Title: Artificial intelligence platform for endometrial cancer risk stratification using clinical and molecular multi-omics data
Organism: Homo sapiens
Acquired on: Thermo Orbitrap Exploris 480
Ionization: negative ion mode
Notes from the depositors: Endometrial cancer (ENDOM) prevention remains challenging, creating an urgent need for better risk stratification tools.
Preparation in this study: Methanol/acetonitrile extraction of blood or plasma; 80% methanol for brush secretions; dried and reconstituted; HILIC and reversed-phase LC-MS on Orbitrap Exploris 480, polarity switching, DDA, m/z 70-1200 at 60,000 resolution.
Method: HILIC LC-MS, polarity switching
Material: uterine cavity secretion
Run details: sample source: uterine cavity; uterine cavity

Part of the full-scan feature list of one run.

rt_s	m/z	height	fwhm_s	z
313	227.092	3.4e5	5	-
313	125.061	3.2e5	9	-
314	499.051	1.6e6	7	-
314	624.066	7.9e5	6	-
314	919.798	6.7e5	5	-
314	537.007	3.6e5	7	-
314	250.025	3.6e5	6	-
314	330.084	3.3e5	8	-
314	751.077	3.1e5	5	-
314	227.960	1.2e6	7	-
314	128.042	1.2e6	5	-
314	309.102	4.1e5	5	-
314	876.091	3.9e5	5	-
314	787.036	3.0e5	4	-
315	74.025	1.4e6	17	-
315	129.032	7.3e5	5	-
316	217.083	2.3e6	6	-
316	199.969	1.8e6	5	-
316	874.094	9.4e5	7	-
316	261.028	9.1e5	6	-
316	243.051	7.0e5	3	-
316	698.410	6.6e5	4	-
316	206.010	6.2e5	19	-
316	341.012	5.3e5	7	-
316	771.063	4.9e5	8	-
316	217.072	4.3e5	6	-
316	181.029	3.8e5	5	-
316	165.005	3.6e5	4	-
316	646.048	3.0e5	8	-
316	271.094	2.7e5	10	-
316	125.007	2.0e6	9	-
316	749.080	9.7e5	7	1
316	251.018	5.1e5	6	-
316	999.109	4.5e5	5	-
316	106.981	4.2e5	9	-
316	1124.125	2.8e5	5	-
316	338.012	2.7e5	4	-
317	125.004	8.8e5	12	-
317	81.953	6.9e5	9	-
317	181.000	5.5e5	6	-
317	80.965	4.4e5	11	-
317	896.078	4.3e5	7	-
317	240.018	3.2e5	12	-
317	436.220	2.9e5	3	-
318	113.024	2.5e6	5	-
318	226.083	1.5e6	6	-
318	296.100	1.3e6	6	-
318	521.033	6.3e5	9	-
318	387.108	5.3e5	7	-
318	376.028	5.1e5	7	-
318	606.328	4.6e5	4	-
318	279.992	3.8e5	4	-
318	1021.090	3.5e5	6	-
318	158.046	3.2e5	26	-
318	180.076	3.1e5	3	-
318	223.933	2.9e5	6	-
318	185.057	2.0e6	5	-
318	116.076	9.5e5	7	-
318	586.320	5.3e5	6	-
318	343.995	4.7e5	9	-
318	809.019	2.7e5	8	-
319	286.978	2.2e6	13	-
319	209.104	6.7e5	5	-
319	177.040	6.6e5	13	-
319	148.040	5.3e5	15	-
319	756.972	5.0e5	5	-
319	543.015	4.8e5	6	-
319	146.025	3.8e5	8	-
319	270.110	3.8e5	5	-
319	224.068	3.3e5	7	-
319	188.056	2.9e5	23	-
319	297.138	2.8e5	5	-
319	332.077	2.8e5	13	-
320	818.990	4.1e6	7	1
320	278.981	3.7e6	12	1
320	207.051	2.5e6	16	-
320	111.020	2.0e6	5	-
320	580.971	8.7e5	6	-
320	433.974	5.0e5	5	-
320	317.125	4.6e5	5	-
320	117.069	4.5e5	7	-
320	515.283	4.3e5	3	-
320	230.115	4.3e5	6	-
320	259.013	4.1e5	7	-
320	242.960	3.8e5	13	-
320	193.035	3.7e5	21	-
320	192.034	3.4e5	6	-
320	596.945	3.4e5	7	-
320	276.987	2.8e5	11	-
320	582.968	2.8e5	6	-
320	255.114	2.8e5	7	-
320	113.024	3.7e6	3	-
320	242.034	3.6e6	5	1
320	883.871	2.3e6	11	-
320	287.052	1.7e6	5	1
320	163.040	1.6e6	6	-
320	418.000	1.2e6	7	-
320	464.108	9.7e5	9	-
320	564.997	9.4e5	6	-
320	119.976	7.1e5	12	-
320	727.968	7.0e5	5	-
320	355.162	6.8e5	3	-
320	146.082	6.5e5	5	-
320	458.081	5.3e5	5	-
320	283.068	5.2e5	5	-
320	729.958	4.0e5	5	-
320	711.994	3.4e5	8	-
320	255.133	2.9e5	5	-
320	479.119	2.8e5	5	-
320	338.183	2.6e5	5	-
321	75.009	3.5e6	5	-
321	179.056	3.4e6	11	1
321	360.130	3.3e6	5	1
321	296.135	1.5e6	7	-
321	244.130	1.4e6	7	-
321	304.071	9.1e5	9	-
321	119.050	7.6e5	6	-
321	215.129	7.0e5	5	-
321	364.092	5.9e5	15	-
321	377.135	5.1e5	4	-
321	728.395	5.0e5	4	1
321	227.067	4.2e5	11	-
321	94.981	3.9e5	20	-
321	208.073	3.7e5	7	-
321	912.862	3.7e5	14	-
321	874.962	3.4e5	5	-
321	304.151	3.0e5	7	-
321	190.072	2.7e5	6	-
322	337.044	3.4e6	5	1
322	196.061	2.2e6	12	1
322	71.014	2.2e6	12	-
322	286.060	2.0e6	5	1
322	87.009	1.9e6	43	-
322	116.929	1.7e6	11	-
322	163.025	1.5e6	16	-
322	103.004	1.4e6	15	-
322	327.063	1.3e6	4	-
322	1000.946	9.6e5	5	1
322	262.070	7.2e5	5	-
322	117.019	6.0e5	11	-
322	143.035	5.9e5	14	-
322	203.067	5.8e5	5	-
322	315.167	5.8e5	7	-
322	503.119	5.5e5	6	-
322	137.034	5.0e5	9	-
322	202.048	4.7e5	6	-
322	166.018	4.6e5	13	-
322	195.051	4.6e5	17	-
322	100.934	4.3e5	11	-
322	215.104	3.8e5	7	-
322	343.037	3.8e5	5	-
322	93.035	3.7e5	7	-
322	218.033	3.2e5	6	-
322	218.022	2.7e5	5	-
322	113.024	3.7e6	5	1
322	101.024	2.1e6	10	-
322	1057.970	2.0e6	5	1
322	198.075	1.0e6	7	-
322	95.014	5.8e5	11	-
322	324.168	4.8e5	5	-
322	80.917	4.3e5	15	-
322	202.072	4.2e5	4	-
322	180.034	4.0e5	7	-
322	122.976	3.9e5	17	-
322	78.919	3.8e5	15	-
322	99.009	3.7e5	10	-
322	541.265	3.1e5	4	-
322	95.952	2.8e5	14	-
323	98.025	1.8e6	10	-
323	173.093	7.9e5	5	-
323	274.112	7.6e5	5	1
323	944.984	5.6e5	5	-
323	196.134	5.0e5	5	-
323	599.341	4.5e5	4	-
323	313.119	3.5e5	7	-
323	115.921	3.2e5	25	-
323	172.098	2.8e5	7	-
324	126.905	2.6e6	10	-
324	85.029	1.8e6	13	-
324	858.850	9.6e5	8	1
324	955.909	7.1e5	9	-
324	375.070	5.2e5	9	-
324	605.315	5.1e5	4	-
324	948.897	4.7e5	9	-
324	83.014	3.3e5	14	-
324	239.077	3.1e5	10	-
324	1002.910	1.4e6	9	-
324	360.071	1.3e6	5	1
324	213.040	1.1e6	5	-
324	73.030	9.1e5	67	-
324	124.002	7.0e5	3	-
324	121.029	6.2e5	44	-
324	270.065	3.7e5	8	-
324	252.066	3.2e5	5	-
324	148.007	2.9e5	5	-
324	86.025	2.9e5	16	-
324	283.130	2.9e5	21	-
325	116.035	2.7e6	4	-
325	119.035	8.6e5	13	-
325	292.140	4.3e5	7	-
